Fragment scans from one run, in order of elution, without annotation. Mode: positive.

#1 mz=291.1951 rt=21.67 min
strong (>30%): 218.142 219.125 220.105 238.154 256.132 274.102
medium (5-30%): 135.067 176.096 182.213 189.874 198.152 200.141 202.010 208.102 210.233 217.055 226.111
weak (<5%): 98.914 109.045 130.986 144.082 151.975 172.046 177.036 185.224 187.123 196.228 198.808 201.134 207.151 209.159 255.215 273.247 275.070 283.065 291.196

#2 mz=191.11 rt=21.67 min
strong (>30%): 149.859
medium (5-30%): 80.949 106.989 122.954 131.016 134.972 145.062 149.008 163.166 173.071
weak (<5%): 78.952 90.895 93.006 108.880 117.052 142.974 147.056 169.959

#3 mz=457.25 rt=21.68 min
strong (>30%): 329.287 411.125 421.310 439.169
medium (5-30%): 131.003 223.251 236.832 243.246 260.845 270.998 297.048 312.283 320.953 332.852 345.315 354.704 373.140 379.989 386.059 386.901 393.424 395.144 397.330 399.094 410.335 411.826 419.366 428.654 430.046 432.158
weak (<5%): 165.034 255.206 273.111 298.200 336.284 375.364

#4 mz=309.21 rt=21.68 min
strong (>30%): 277.116 291.144
medium (5-30%): 165.094 221.132 273.111 278.147 281.266
weak (<5%): 175.007 180.107 227.132 235.187 245.099 249.187 292.060

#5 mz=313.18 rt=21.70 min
strong (>30%): 263.134 281.149 295.097
medium (5-30%): 132.917 135.093 143.036 192.944 195.184 197.138 207.128 210.992 213.198 215.025 220.978 229.291 237.155 239.107 253.101 257.104 267.330 271.285 285.263
weak (<5%): 106.983 119.059 165.136 169.146 173.184 181.164 183.227 199.105 231.067 245.200 264.256 268.012 277.187 296.134

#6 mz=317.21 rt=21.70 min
strong (>30%): 281.137 299.155
medium (5-30%): 183.138 185.183 203.156 205.041 215.165 229.100 253.110 263.186 271.258
weak (<5%): 118.978 139.123 157.202 169.163 188.936 193.127 197.064 199.137 201.207 207.003 209.239 219.261 225.183 227.187 230.988 239.146 243.147 245.137 247.159 257.125

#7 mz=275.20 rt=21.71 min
strong (>30%): 159.153 173.049 215.079 239.182 257.101
medium (5-30%): 119.007 132.948 145.039 147.067 157.121 161.099 168.981 182.928 187.081 191.179 193.172 197.136 201.149 211.224 219.052 229.035 247.197
weak (<5%): 90.907 96.960 105.056 109.044 123.085 130.901 142.817 165.051 175.162 177.146 209.186 213.021 243.265 258.026

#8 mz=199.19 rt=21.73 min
strong (>30%): 82.955 142.924 157.022 157.962 170.958 181.083
medium (5-30%): 69.020 69.955 71.877 80.924 81.990 84.024 86.018 93.092 94.871 96.017 97.005 97.856 98.992 100.011 100.973 106.929 109.117 109.985 110.987 117.060 122.079 126.125 127.933 129.096 130.966 152.990 163.166 167.076 180.152
weak (<5%): 67.924

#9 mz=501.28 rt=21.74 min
strong (>30%): 483.034
medium (5-30%): 198.981 233.069 236.181 307.274 325.079 329.369 335.056 364.118 371.159 373.267 374.248 384.741 409.020 413.455 419.297 427.126 429.131 448.528 455.359 465.985 469.548 482.285
weak (<5%): 443.135 447.394

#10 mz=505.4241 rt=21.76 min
strong (>30%): 375.336 469.357 487.381
medium (5-30%): 265.082 277.233 279.311 291.243 293.222 335.299 349.245 357.325 361.331 363.297 371.388 377.366 385.348 389.271 393.297 403.143 407.411 421.251 435.359 451.404
weak (<5%): 159.152 187.109 217.147 249.245 259.289 301.290 305.332 307.125 329.373 347.231 367.290 417.350 449.318

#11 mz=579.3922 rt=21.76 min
strong (>30%): 543.149 561.173
medium (5-30%): 291.152 309.051

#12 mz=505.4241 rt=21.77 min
strong (>30%): 470.431 488.405
medium (5-30%): 279.251 280.213 350.220 362.217 363.308 364.270 375.299 376.328 377.354 378.332 386.439 389.260 390.246 392.264 394.236 404.423 408.362 421.385 422.325 436.365 452.472 469.386 487.385
weak (<5%): 293.250 294.131 302.356 336.388 343.313 349.254 354.239 358.229 361.357 435.222 489.166

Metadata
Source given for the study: sea water
Mass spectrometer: TSQ Vantage (Thermo Scientific)
Method: reverse phase LC, TSQ Vantage SRM, ESI
Material: surface seawater
Setting: coastal bay, surface water
Dataset: MetaboLights MTBLS293 - GNPS Metabolites from surface seawater collected in Narragansett Bay
